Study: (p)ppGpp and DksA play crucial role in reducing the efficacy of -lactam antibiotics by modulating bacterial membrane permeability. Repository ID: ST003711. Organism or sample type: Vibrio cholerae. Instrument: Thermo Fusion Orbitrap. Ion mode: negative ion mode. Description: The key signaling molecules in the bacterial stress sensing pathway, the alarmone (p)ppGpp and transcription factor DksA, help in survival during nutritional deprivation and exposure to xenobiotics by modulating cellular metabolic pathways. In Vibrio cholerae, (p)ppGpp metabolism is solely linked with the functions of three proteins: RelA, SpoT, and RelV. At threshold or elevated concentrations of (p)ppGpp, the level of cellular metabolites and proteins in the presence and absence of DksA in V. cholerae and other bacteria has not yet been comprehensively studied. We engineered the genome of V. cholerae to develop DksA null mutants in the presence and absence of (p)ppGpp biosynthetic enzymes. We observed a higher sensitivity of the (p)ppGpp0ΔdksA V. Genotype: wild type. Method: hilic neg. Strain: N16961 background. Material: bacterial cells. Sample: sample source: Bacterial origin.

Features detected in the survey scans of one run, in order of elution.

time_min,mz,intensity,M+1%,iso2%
4.04,350.974,6.0e4,11,-
4.04,478.836,5.4e4,13,52
4.04,554.766,3.2e4,-,-
4.04,462.862,3.0e4,-,-
4.04,316.859,2.8e4,-,-
4.04,536.795,2.3e4,-,-
4.04,242.926,2.0e4,-,-
4.04,538.792,1.9e4,-,-
4.04,534.951,1.8e4,-,-
4.04,772.859,1.4e4,-,-
4.04,103.028,1.0e4,-,-
4.04,467.899,1.0e4,-,-
4.04,372.956,9.8e3,-,-
4.04,271.876,9.7e3,-,-
4.04,738.744,9.1e3,-,-
4.04,614.722,8.8e3,-,-
4.04,204.970,8.7e3,-,-
4.04,684.796,8.6e3,-,-
4.04,228.976,8.5e3,-,-
4.04,628.835,8.3e3,-,-
4.04,442.878,8.1e3,-,-
4.04,361.018,7.7e3,-,-
4.04,228.937,6.7e3,-,-
4.04,267.948,6.6e3,-,-
4.04,224.955,6.2e3,-,-
4.04,507.717,6.2e3,-,-
4.04,780.559,6.0e3,-,-
4.04,774.857,5.6e3,-,-
4.04,153.030,5.4e3,-,-
4.04,702.768,5.3e3,-,-
4.04,574.905,5.1e3,-,-
4.07,280.947,2.7e4,-,-
4.07,269.879,1.5e4,-,-
4.07,159.066,1.2e4,-,-
4.07,590.879,1.1e4,-,-
4.07,540.790,7.6e3,-,-
4.07,850.632,7.4e3,-,-
4.07,812.676,6.4e3,-,-
4.07,736.746,6.3e3,-,-
4.07,722.770,5.5e3,-,-
4.07,836.520,5.3e3,-,-
4.07,341.880,5.1e3,-,-
4.10,367.979,6.3e3,-,-
4.13,116.035,3.2e4,-,-
4.13,74.025,2.2e4,-,-
4.13,330.023,1.3e4,-,-
4.13,219.979,1.3e4,-,-
4.13,367.136,1.1e4,-,-
4.13,184.025,7.5e3,-,-
4.16,359.125,8.5e3,-,-
4.16,612.998,8.2e3,-,-
4.16,116.080,7.3e3,-,-
4.16,484.693,7.3e3,-,-
4.16,433.784,6.7e3,-,-
4.16,100.040,5.1e3,-,-
4.19,556.628,1.4e4,-,-
4.19,462.727,1.2e4,-,-
4.19,451.003,7.7e3,-,-
4.19,614.842,7.3e3,-,-
4.19,161.009,6.6e3,-,-
4.19,156.067,5.9e3,-,-
4.19,112.999,5.1e3,-,-
4.22,366.104,3.8e4,17,-
4.22,429.021,3.7e4,-,-
4.22,242.078,2.5e4,-,-
4.22,464.724,1.7e4,-,-
4.22,540.909,1.4e4,-,-
4.22,540.654,1.1e4,-,-
4.22,614.587,1.0e4,-,-
4.22,616.839,9.1e3,-,-
4.22,650.954,7.9e3,-,-
4.22,169.877,6.2e3,-,-
4.22,542.907,6.0e3,-,-
4.22,690.516,6.0e3,-,-
4.22,690.772,5.8e3,-,-
4.22,542.651,5.1e3,-,-
4.25,466.977,2.3e4,-,-
4.25,538.656,1.3e4,-,-
4.25,343.020,1.1e4,-,-
4.25,612.589,9.7e3,-,-
4.25,278.055,9.2e3,-,-
4.25,628.563,9.1e3,-,-
4.25,552.633,8.7e3,-,-
4.25,329.005,7.8e3,-,-
4.25,268.793,7.8e3,-,-
4.25,524.935,6.9e3,-,-
4.25,212.075,6.4e3,-,-
4.28,536.659,9.0e3,-,-
4.28,257.240,6.1e3,-,-
4.28,93.034,5.5e3,-,-
4.28,240.952,5.0e3,-,-
4.31,320.973,1.9e4,-,-
4.31,468.838,1.4e4,-,-
4.31,704.493,9.0e3,-,-
4.31,266.796,8.2e3,-,-
4.31,688.519,8.0e3,-,-
4.31,345.995,7.7e3,-,-
4.31,151.040,6.0e3,-,-
4.31,324.914,5.9e3,-,-
4.31,764.449,5.4e3,-,-
